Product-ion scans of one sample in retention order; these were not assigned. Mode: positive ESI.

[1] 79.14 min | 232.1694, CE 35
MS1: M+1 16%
(93.0572,25);(104.9463,121);(110.9875,999);(122.0263,298)

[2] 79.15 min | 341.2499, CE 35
(135.0391,28);(149.0893,404);(151.0956,38);(174.9603,38);(177.0381,69);(191.0041,127);(203.1519,25);(217.2099,73);(243.0992,406);(247.1816,36);(267.1315,30);(285.0962,53);(305.2499,29);(323.2268,999)

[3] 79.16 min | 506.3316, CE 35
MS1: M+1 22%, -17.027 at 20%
(235.2834,221);(300.9601,142);(302.1464,294);(326.7959,893);(358.7754,132);(432.3138,148);(438.9718,115);(449.3295,139);(457.0391,152);(463.1506,142);(470.6504,279);(471.5010,118);(488.3352,999);(489.5240,283)

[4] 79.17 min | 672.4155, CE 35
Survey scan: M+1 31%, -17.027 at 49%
(232.9383,255);(237.2828,372);(331.2361,593);(452.2300,376);(475.4810,267);(574.6804,292);(578.3318,462);(590.5782,308);(592.2256,437);(609.6021,373);(636.9894,261);(653.5501,676);(654.1877,999);(654.8838,945)

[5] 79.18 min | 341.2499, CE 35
(120.9679,24);(149.0276,329);(175.0397,25);(177.0394,65);(191.0072,122);(215.1100,22);(217.2037,72);(243.2034,282);(247.2017,41);(267.1758,29);(281.2444,30);(285.2379,37);(305.2726,32);(323.1820,999)

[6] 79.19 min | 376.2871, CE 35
(118.0979,42);(121.9995,64);(123.0949,24);(327.3280,999);(328.3893,306);(331.2026,28);(339.3480,25);(358.4314,227);(367.1698,29)

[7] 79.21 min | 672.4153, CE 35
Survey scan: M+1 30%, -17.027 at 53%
(299.2261,356);(324.2817,232);(331.2201,353);(399.1851,241);(475.4453,389);(511.9050,216);(549.1803,339);(566.9750,215);(582.4054,384);(611.6191,369);(626.1910,279);(635.9915,368);(654.4661,999);(655.1685,581)

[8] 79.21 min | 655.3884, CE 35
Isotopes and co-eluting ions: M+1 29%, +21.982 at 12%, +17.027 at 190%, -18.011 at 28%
(435.3257,274);(456.3760,271);(539.5700,274);(549.3038,226);(555.5546,357);(559.0460,215);(581.0726,480);(591.8402,241);(595.4454,292);(597.5770,214);(611.5691,230);(612.9426,213);(636.9666,999);(637.6232,745)

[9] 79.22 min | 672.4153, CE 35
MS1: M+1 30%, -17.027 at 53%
(225.1251,566);(293.1895,507);(333.2615,445);(365.1726,423);(459.2125,335);(485.2188,706);(587.1002,404);(587.9439,467);(611.4243,298);(619.7887,468);(627.4095,438);(629.3365,317);(655.1574,999);(656.1958,337)

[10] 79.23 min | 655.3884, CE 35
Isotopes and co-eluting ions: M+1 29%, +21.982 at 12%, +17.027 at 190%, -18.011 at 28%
(194.0618,451);(271.1743,245);(285.3043,243);(455.4155,244);(468.4261,407);(487.7206,260);(490.1961,329);(493.2270,570);(494.3685,292);(557.4977,263);(620.9362,319);(634.3771,395);(637.9803,990);(639.0588,999)

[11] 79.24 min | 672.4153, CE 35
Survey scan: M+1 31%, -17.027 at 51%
(331.2913,332);(382.9483,240);(433.0175,210);(451.4395,216);(475.4774,690);(477.1837,235);(488.5579,290);(492.7173,280);(525.3781,243);(562.4708,229);(629.3483,335);(637.1537,730);(653.8125,879);(654.6579,999)

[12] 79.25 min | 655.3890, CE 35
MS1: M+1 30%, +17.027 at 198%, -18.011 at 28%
(273.1405,134);(337.2486,125);(353.2288,125);(409.1794,128);(481.2628,226);(484.8392,229);(491.2271,309);(497.8253,235);(559.4233,139);(583.4346,116);(623.3057,117);(625.3745,137);(636.5191,568);(637.4839,999)

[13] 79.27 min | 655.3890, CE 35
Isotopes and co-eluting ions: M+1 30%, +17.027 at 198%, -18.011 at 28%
(392.2891,256);(399.7053,309);(465.3702,351);(474.6858,150);(477.9727,206);(481.3546,278);(483.2255,164);(492.1343,202);(559.6673,243);(612.4443,130);(613.7725,160);(620.2321,166);(638.5565,999);(639.5409,293)

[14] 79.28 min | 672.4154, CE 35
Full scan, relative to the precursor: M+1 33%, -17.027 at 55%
(293.0001,579);(365.1102,354);(387.3051,664);(403.0649,490);(427.3808,551);(433.6786,514);(483.5671,999);(491.1313,571);(504.4834,312);(527.2391,711);(587.2313,486);(615.4373,482);(641.0462,713);(655.6224,590)

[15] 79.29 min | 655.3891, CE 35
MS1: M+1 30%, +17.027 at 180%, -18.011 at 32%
(326.3655,561);(327.0238,639);(369.7990,467);(390.6750,392);(448.4225,579);(491.3154,402);(493.4481,471);(565.8038,494);(574.5547,476);(595.8918,406);(610.3847,525);(621.3563,621);(637.5477,999);(638.6273,554)

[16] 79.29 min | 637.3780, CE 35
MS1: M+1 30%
(182.8747,21);(301.1520,119);(313.3446,999);(355.3846,30);(397.3603,24);(409.2771,25);(439.3020,144);(457.2090,600);(475.2266,111);(505.1750,78);(619.1104,60)

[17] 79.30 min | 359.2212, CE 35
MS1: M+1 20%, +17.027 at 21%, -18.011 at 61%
(106.0984,46);(296.3618,103);(312.3459,44);(323.2302,21);(340.3629,999);(341.3207,391);(342.1498,21)

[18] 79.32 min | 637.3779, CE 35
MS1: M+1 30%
(301.1261,75);(313.3094,999);(341.3687,23);(385.1558,24);(409.3424,23);(421.2800,21);(439.2260,134);(457.2941,659);(475.2780,131);(505.2233,67);(619.1935,50)

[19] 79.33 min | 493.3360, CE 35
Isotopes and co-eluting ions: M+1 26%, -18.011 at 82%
(239.2224,176);(242.1841,256);(251.1995,233);(265.2107,347);(271.1283,211);(284.9956,328);(361.1041,176);(393.1721,160);(406.7898,227);(433.4090,382);(435.2997,377);(447.4347,183);(475.3061,999);(478.3070,264)

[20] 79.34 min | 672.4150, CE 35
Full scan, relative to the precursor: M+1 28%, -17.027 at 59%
(266.2422,72);(338.9867,33);(347.3083,779);(400.1208,66);(498.4544,54);(512.4842,210);(517.4802,32);(526.3916,32);(573.7211,36);(588.1891,32);(593.3467,999);(594.0385,195);(638.9603,78);(656.4385,36)

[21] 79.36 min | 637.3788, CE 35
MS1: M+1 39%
(201.1328,21);(239.0461,30);(301.0266,58);(313.2686,999);(355.2728,30);(385.1376,23);(409.2857,35);(421.3109,21);(439.1602,159);(457.3202,607);(475.1935,150);(505.1085,41);(619.2443,34)

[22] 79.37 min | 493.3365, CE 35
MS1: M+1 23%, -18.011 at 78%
(207.8874,92);(243.2128,91);(307.1948,145);(318.8920,83);(345.2259,110);(391.4079,149);(403.2314,135);(405.4276,89);(433.3376,231);(435.5233,183);(451.2138,117);(458.4270,131);(475.1847,999);(484.2460,102)

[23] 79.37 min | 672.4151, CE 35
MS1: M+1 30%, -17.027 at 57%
(266.1972,215);(347.3417,999);(367.2343,38);(395.3269,41);(428.1822,67);(437.2531,36);(473.4987,47);(512.5771,410);(531.5001,71);(586.2354,56);(593.3271,972);(593.9665,535);(656.2784,69);(665.1409,61)

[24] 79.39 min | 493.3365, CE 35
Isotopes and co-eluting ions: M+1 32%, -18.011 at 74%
(242.2848,638);(267.2338,127);(268.1298,227);(282.0307,137);(299.2295,113);(347.2344,157);(374.1868,113);(405.1688,180);(419.3021,242);(435.0093,155);(447.2254,285);(461.3509,117);(475.3131,999);(476.3424,600)

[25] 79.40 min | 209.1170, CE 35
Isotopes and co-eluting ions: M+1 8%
(168.1118,336);(177.1084,76);(181.1358,111);(194.0605,999)

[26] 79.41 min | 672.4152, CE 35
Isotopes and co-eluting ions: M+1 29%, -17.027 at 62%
(295.8331,23);(313.0915,27);(347.3635,687);(372.3441,26);(378.1296,27);(512.8321,80);(516.5134,23);(593.6168,999);(655.9045,41);(656.6937,31)

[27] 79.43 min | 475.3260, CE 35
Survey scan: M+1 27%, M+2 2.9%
(239.2200,40);(257.2824,23);(271.1172,539);(313.3224,999);(341.4174,27);(355.3281,27);(383.2887,23);(384.9190,26);(439.4489,27);(457.2456,238)

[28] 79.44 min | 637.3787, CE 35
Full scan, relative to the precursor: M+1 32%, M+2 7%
(201.0132,45);(208.2024,104);(302.1519,48);(313.3229,726);(314.3108,999);(385.0214,44);(386.1238,44);(439.4053,109);(440.3292,134);(457.3987,283);(458.4019,690);(475.2686,57);(476.2798,167);(620.3578,91)

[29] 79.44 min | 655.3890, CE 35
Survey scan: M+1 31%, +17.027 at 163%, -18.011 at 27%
(283.3268,343);(333.1264,305);(383.2244,354);(409.4348,314);(441.1887,659);(442.2420,344);(469.3622,346);(476.4210,310);(583.4690,368);(597.2436,409);(613.0530,353);(625.6150,364);(638.9011,999);(639.8149,629)

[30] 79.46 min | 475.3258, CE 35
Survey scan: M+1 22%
(239.0884,46);(271.0484,573);(313.2440,999);(341.3398,31);(385.3305,32);(397.2757,29);(439.2301,41);(457.3037,256)

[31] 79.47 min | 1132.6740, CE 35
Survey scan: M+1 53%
(652.6199,799);(808.4789,999);(841.2104,863);(1025.7036,865)

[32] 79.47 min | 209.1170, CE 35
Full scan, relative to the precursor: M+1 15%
(167.9789,360);(177.0520,76);(181.1244,118);(194.0295,999)

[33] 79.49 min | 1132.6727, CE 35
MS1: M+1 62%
(366.8621,382);(632.9607,185);(823.3580,201);(854.4601,216);(884.8008,419);(952.3311,818);(1000.4171,290);(1057.4358,259);(1072.9541,232);(1114.7844,999)

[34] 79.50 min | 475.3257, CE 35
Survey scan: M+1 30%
(201.1401,31);(239.2423,32);(257.2547,43);(271.0418,999);(341.2394,20);(355.3923,58);(383.3722,29);(385.2335,43);(439.2425,60);(457.2421,323)

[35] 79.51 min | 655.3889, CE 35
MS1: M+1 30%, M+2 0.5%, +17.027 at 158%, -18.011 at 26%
(333.2491,218);(357.1063,280);(448.2075,301);(483.4965,258);(498.5568,207);(527.2591,213);(541.2905,210);(555.8156,211);(559.3084,244);(574.8834,244);(603.4552,250);(621.7256,275);(623.2554,216);(639.3251,999)

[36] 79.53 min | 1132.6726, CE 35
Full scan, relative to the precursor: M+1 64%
(455.2962,488);(638.1945,999);(716.2048,888);(734.1481,270);(970.2618,480);(1037.6616,380);(1114.3613,434)

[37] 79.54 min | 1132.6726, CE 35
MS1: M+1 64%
(652.4911,810);(681.1773,674);(721.5331,999);(765.2124,798);(867.0863,334);(878.3440,470);(1019.8694,333);(1061.4590,367)

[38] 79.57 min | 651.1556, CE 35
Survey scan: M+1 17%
(271.1038,999);(313.2382,32);(403.2174,26);(433.0795,46);(475.0839,43);(519.0712,616);(565.1069,38);(633.0793,25)

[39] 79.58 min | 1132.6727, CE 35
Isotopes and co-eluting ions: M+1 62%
(723.6674,257);(783.0096,372);(971.5201,550);(1004.4822,476);(1079.4517,999);(1115.1083,396);(1116.0282,648)

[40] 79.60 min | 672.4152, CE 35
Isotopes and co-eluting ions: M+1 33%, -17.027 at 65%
(240.9558,150);(313.2346,809);(331.1561,999);(358.7441,320);(429.1783,171);(449.2738,178);(475.5632,556);(481.2322,191);(491.7914,162);(493.0250,169);(584.4819,435);(613.2443,288);(637.3967,437);(654.2923,629)

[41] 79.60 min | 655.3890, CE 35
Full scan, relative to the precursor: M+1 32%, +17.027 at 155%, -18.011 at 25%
(310.3483,136);(425.3677,142);(440.1965,153);(468.7543,164);(497.5114,151);(521.1006,214);(528.5717,204);(567.2526,180);(581.0723,136);(595.1076,157);(595.8188,246);(597.1705,338);(636.5800,368);(637.4194,999)

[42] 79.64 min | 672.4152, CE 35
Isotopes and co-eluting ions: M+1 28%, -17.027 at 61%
(366.9471,326);(427.7464,160);(461.0554,271);(475.3837,282);(567.6841,157);(587.0889,177);(591.3215,311);(611.4330,164);(627.6428,232);(629.0107,283);(636.6069,296);(637.5411,629);(653.1675,735);(654.4211,999)

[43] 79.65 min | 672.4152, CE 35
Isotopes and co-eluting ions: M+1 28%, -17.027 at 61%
(387.2533,456);(393.3964,398);(441.0476,398);(465.2418,623);(466.1530,363);(475.4575,408);(485.4348,372);(571.0679,441);(587.1617,805);(609.4554,363);(615.6808,601);(627.3821,463);(638.4502,426);(641.1891,999)

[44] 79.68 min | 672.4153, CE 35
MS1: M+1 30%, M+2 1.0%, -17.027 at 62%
(331.0929,515);(367.3292,350);(411.3885,389);(475.3638,591);(511.5084,657);(555.6319,407);(571.3027,301);(582.1064,460);(637.2246,601);(640.3803,539);(641.4835,312);(653.5236,999);(654.3101,846);(654.9676,312)

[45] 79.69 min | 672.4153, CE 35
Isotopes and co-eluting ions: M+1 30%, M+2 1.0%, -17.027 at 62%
(235.2340,237);(293.0519,258);(297.2568,272);(371.4235,276);(497.5347,285);(500.2942,248);(547.9658,232);(560.3112,326);(588.2165,304);(609.2963,306);(612.2726,306);(615.5064,251);(629.2287,636);(655.4121,999)

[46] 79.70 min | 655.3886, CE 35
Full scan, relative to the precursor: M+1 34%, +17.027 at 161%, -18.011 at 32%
(269.1262,207);(295.2337,266);(515.4532,275);(540.2496,392);(564.4986,403);(567.8268,224);(573.4724,219);(576.3099,250);(592.8289,229);(596.3491,361);(597.3791,249);(620.5213,253);(637.6631,538);(638.2894,999)

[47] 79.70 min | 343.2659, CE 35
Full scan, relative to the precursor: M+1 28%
(307.2994,43);(325.2135,999)

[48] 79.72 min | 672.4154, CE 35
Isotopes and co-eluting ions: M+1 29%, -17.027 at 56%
(331.0794,419);(385.3254,450);(397.2225,455);(441.1973,410);(545.2939,387);(587.0573,420);(597.1946,449);(599.3067,773);(600.8102,454);(607.3422,629);(627.2833,456);(629.2359,587);(655.4451,999);(664.4806,373)

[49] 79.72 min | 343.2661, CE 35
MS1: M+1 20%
(307.3207,44);(314.3717,42);(325.2618,999)

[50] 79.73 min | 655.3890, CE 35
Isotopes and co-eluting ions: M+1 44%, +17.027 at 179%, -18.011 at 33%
(250.3108,142);(283.1223,169);(409.7401,240);(423.0493,143);(473.9659,229);(550.6094,190);(595.0552,157);(599.4377,194);(611.4312,185);(612.1833,174);(620.0721,181);(621.2974,398);(638.3500,999);(639.2867,183)

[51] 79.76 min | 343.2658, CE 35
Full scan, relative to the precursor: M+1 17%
(307.3574,33);(314.3879,45);(325.1886,999)

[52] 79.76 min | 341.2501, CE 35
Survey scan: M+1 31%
(107.0014,23);(121.0427,23);(135.1635,32);(147.0175,20);(148.9864,66);(191.0729,31);(217.1505,33);(243.2044,38);(305.3639,24);(323.2425,999)

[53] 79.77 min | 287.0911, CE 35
(145.1303,21);(201.0237,24);(202.9468,999);(268.2645,27);(269.3180,27)

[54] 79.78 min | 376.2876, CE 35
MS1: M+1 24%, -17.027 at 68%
(135.0190,105);(147.1314,100);(169.0782,131);(239.9940,94);(268.9668,96);(312.8848,161);(313.7331,139);(314.3919,147);(316.9856,90);(327.3517,656);(334.2966,109);(357.3676,380);(358.3239,999);(359.0891,184)

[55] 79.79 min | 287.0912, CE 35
(200.9736,33);(202.9904,999)

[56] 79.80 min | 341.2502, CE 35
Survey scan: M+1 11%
(121.0198,32);(134.9155,38);(149.1060,80);(160.9936,24);(191.1786,22);(217.1133,24);(243.2035,66);(247.2931,52);(305.2863,38);(323.2368,999)

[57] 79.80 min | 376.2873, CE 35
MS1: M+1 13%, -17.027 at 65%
(180.8899,334);(247.0641,297);(287.1700,272);(314.3745,702);(326.4031,251);(327.3106,212);(329.7924,225);(331.1957,398);(333.3307,425);(339.7446,225);(341.3239,376);(357.3977,250);(358.3425,999);(359.1174,759)

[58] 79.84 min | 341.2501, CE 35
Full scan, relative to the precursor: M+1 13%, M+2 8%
(109.0276,23);(121.0560,26);(135.0770,43);(147.0952,25);(149.0280,58);(197.0908,22);(243.2059,50);(245.2315,20);(281.0186,22);(305.2669,36);(323.2383,999)

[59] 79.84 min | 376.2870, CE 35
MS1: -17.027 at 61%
(111.0377,127);(137.1207,161);(195.0299,111);(250.9925,123);(272.1796,170);(286.7079,142);(313.3492,133);(314.3318,999);(315.9250,111);(319.1922,199);(327.3466,387);(341.3583,461);(347.2961,191);(357.8666,861)

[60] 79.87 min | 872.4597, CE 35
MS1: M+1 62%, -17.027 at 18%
(333.0780,117);(481.2288,118);(499.4080,276);(511.1323,144);(529.0952,96);(547.4647,140);(565.3834,234);(574.8646,192);(639.4288,264);(657.3756,949);(675.3140,999);(710.7559,126);(724.3126,116);(855.2287,97)

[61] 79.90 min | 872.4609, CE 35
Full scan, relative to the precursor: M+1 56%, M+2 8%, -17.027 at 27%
(425.2430,93);(479.0947,71);(499.4721,460);(517.4046,105);(565.0367,94);(607.1014,73);(609.4984,74);(639.4699,329);(657.4000,999);(675.5295,995);(801.8168,65);(819.1412,170);(836.7500,78);(854.7944,110)

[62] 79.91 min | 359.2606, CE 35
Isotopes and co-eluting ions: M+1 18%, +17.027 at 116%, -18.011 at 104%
(101.9509,20);(105.9139,63);(251.1725,58);(259.0678,35);(286.2823,79);(287.2717,42);(313.3122,77);(323.2451,35);(331.0515,29);(341.3419,999);(349.8487,34)

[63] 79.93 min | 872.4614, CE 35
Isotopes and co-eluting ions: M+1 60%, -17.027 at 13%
(304.2740,45);(307.3398,87);(335.2271,66);(497.0941,69);(499.3916,413);(605.9379,49);(639.3146,279);(657.4145,846);(675.2852,999);(710.5710,60);(819.3840,153);(837.1865,116);(840.4827,50);(854.1208,77)

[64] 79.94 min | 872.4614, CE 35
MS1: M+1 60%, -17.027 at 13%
(313.2623,103);(499.2719,197);(500.4167,557);(502.5852,128);(530.3976,197);(577.7134,278);(631.1265,137);(639.7792,285);(658.0732,515);(658.7042,518);(676.3443,999);(820.5284,480);(827.0777,126);(841.5760,312)

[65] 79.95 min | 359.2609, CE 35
(102.0249,22);(106.0086,50);(251.1017,48);(259.1376,20);(265.2167,24);(286.0262,21);(296.3234,25);(312.3677,31);(313.3548,31);(323.2755,32);(331.1897,27);(340.3722,999);(341.3318,705)

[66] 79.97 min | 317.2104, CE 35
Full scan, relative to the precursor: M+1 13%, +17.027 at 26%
(119.0616,103);(147.1130,277);(151.0317,49);(153.0204,55);(189.0565,534);(207.2007,59);(223.0800,136);(233.0470,257);(237.1543,62);(243.1063,61);(263.3261,50);(281.1920,194);(299.1040,999);(300.1363,54)

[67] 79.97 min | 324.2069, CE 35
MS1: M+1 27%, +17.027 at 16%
(212.0547,30);(268.0983,999)

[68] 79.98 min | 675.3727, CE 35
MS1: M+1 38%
(333.1880,196);(407.3797,173);(481.3798,194);(499.4512,853);(500.5371,139);(501.5266,91);(533.2991,559);(534.4132,613);(547.2939,242);(565.2766,352);(583.3787,466);(601.3944,90);(639.3295,386);(657.4016,999)

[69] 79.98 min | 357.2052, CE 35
(165.0021,141);(204.9889,30);(217.1843,29);(245.0574,31);(257.3002,33);(269.1341,45);(271.2922,37);(279.0703,104);(283.2241,72);(297.1670,60);(321.1755,73);(325.3250,53);(326.3293,29);(339.3649,999)

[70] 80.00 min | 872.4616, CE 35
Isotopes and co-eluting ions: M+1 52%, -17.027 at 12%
(309.1944,86);(370.1519,90);(482.5154,101);(497.4112,151);(500.5029,159);(560.9042,107);(629.9391,213);(640.4825,130);(655.5790,104);(658.2753,999);(676.3416,884);(711.4780,115);(802.8201,92);(820.2914,142)

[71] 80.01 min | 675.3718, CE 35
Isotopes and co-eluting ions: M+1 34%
(389.2348,126);(407.3564,181);(499.4031,687);(500.2321,245);(501.1898,112);(533.4389,346);(534.3931,557);(547.1263,282);(565.3812,261);(583.3564,423);(601.3898,130);(629.3156,98);(639.3582,295);(657.3668,999)

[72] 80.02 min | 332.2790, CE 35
(137.1507,35);(190.9796,191);(226.9640,52);(240.1513,40);(254.2024,43);(268.8552,41);(270.3373,910);(286.0081,117);(287.2540,64);(296.8373,324);(301.2283,57);(304.1323,41);(314.3691,999);(315.1446,230)

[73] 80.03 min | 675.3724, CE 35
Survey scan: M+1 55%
(333.2770,125);(407.3083,114);(425.2504,89);(499.3816,373);(519.5725,59);(533.3322,264);(534.3528,506);(547.4000,78);(565.3423,155);(583.3410,262);(601.4222,108);(621.4641,74);(639.3434,328);(657.3459,999)

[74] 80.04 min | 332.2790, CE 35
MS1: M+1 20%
(150.0639,97);(185.0330,36);(191.1245,221);(213.2564,56);(227.2056,40);(254.7844,59);(255.9365,52);(275.0439,36);(286.1559,31);(297.2041,350);(304.1849,74);(314.3513,999);(315.2627,183);(319.7469,36)

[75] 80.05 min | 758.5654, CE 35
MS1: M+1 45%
(294.0376,254);(373.1384,296);(378.0732,258);(428.0177,289);(449.5018,255);(451.4878,250);(467.7432,193);(530.0244,311);(596.3156,686);(597.0620,201);(660.5121,511);(692.3906,198);(740.1449,999);(740.8643,380)

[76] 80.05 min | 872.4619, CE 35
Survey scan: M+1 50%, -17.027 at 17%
(332.1727,95);(395.3721,231);(425.2654,108);(499.9124,101);(502.0139,93);(658.5650,349);(675.3470,185);(676.4241,999);(710.7939,120);(711.7020,140);(820.3909,255);(837.3869,172);(841.2559,104);(855.7215,135)

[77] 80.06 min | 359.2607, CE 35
(106.0715,46);(251.2577,20);(265.2734,30);(286.1796,21);(297.2990,24);(312.7448,40);(315.2496,23);(323.3416,56);(324.2376,22);(340.4017,999);(341.3115,722)

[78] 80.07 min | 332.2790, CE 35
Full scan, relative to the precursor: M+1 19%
(150.1512,90);(178.9706,30);(191.1386,167);(203.1324,54);(244.2061,48);(252.9593,26);(268.8669,45);(279.8110,30);(290.9484,57);(297.2234,316);(301.1353,40);(304.1229,32);(314.3173,999);(315.2268,268)

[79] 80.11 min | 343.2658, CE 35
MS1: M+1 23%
(151.0380,50);(243.1822,31);(307.2733,31);(314.2943,46);(325.2666,999)

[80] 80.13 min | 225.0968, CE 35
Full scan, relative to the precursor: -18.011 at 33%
(147.0318,131);(154.9787,65);(165.1052,121);(169.1023,80);(179.1036,160);(182.9212,230);(183.9118,582);(189.1780,222);(197.2050,185);(204.1821,77);(207.0158,999);(208.0358,159);(209.0869,124);(210.2130,133)

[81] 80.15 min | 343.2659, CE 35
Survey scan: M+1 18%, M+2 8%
(151.0252,53);(243.1847,32);(307.2365,35);(325.1895,999)

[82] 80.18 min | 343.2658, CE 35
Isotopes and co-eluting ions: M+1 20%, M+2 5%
(151.0925,50);(243.1862,35);(307.1787,28);(314.3679,31);(325.1565,999)

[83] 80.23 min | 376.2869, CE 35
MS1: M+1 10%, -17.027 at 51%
(151.0741,962);(189.0697,132);(196.1607,122);(243.2621,125);(316.7743,231);(328.3510,189);(332.2733,203);(335.1424,300);(340.7358,910);(341.4017,224);(348.3168,186);(354.2043,166);(358.1769,999);(359.0956,505)

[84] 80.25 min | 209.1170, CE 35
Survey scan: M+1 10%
(168.0020,375);(177.0806,74);(181.0138,120);(194.0175,999)

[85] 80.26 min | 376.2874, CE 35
(133.0949,161);(151.1928,265);(180.1283,175);(213.1337,616);(253.0298,187);(255.2629,479);(295.1320,225);(308.1704,175);(327.1242,573);(330.3747,588);(332.1874,384);(344.2426,251);(358.3421,888);(359.2263,999)

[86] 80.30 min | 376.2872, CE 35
(125.0040,136);(139.0897,221);(151.0525,730);(159.1550,116);(237.8647,108);(251.1559,165);(252.7618,112);(269.0629,348);(299.2490,243);(304.2941,166);(341.1322,999);(347.9699,310);(358.3085,870);(359.2069,438)

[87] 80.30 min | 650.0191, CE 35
(271.0495,999);(324.8337,99);(367.9757,124);(519.1274,131);(532.2894,147);(551.2756,150);(573.5283,144);(575.4883,206);(589.2613,344);(596.2949,122);(604.6456,241);(606.3250,128);(631.3190,320);(632.5386,310)

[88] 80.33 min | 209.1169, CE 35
(167.9968,380);(177.0380,73);(181.0432,102);(194.0106,999)

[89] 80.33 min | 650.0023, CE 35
(271.1239,999);(271.9568,166);(285.1838,160);(287.0572,203);(378.9297,283);(441.1541,151);(475.1483,322);(476.3441,185);(589.2952,180);(590.8432,303);(606.0132,168);(613.3939,163);(631.4116,879);(632.4030,332)

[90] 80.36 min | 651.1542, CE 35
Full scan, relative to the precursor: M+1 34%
(271.1506,999);(433.0044,66);(475.1948,26);(519.1909,667);(565.1542,65)

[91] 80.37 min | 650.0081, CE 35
(271.0656,999);(272.1965,454);(408.9304,177);(421.2467,200);(475.1895,159);(476.1516,222);(487.2700,147);(570.4791,222);(589.2994,251);(593.3350,293);(616.3184,163);(630.9370,321);(631.6359,670);(632.9099,358)

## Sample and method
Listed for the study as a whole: Petroselinum crispum, blank sample
Acquired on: LTQ-FT (Thermo Fisher Scientific)
Sample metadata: organism: Petroselinum crispum; cultivar: Paramount; tissue: shoot; treatment: greenhouse grown
Title: LC-MS analysis of parsley
Repository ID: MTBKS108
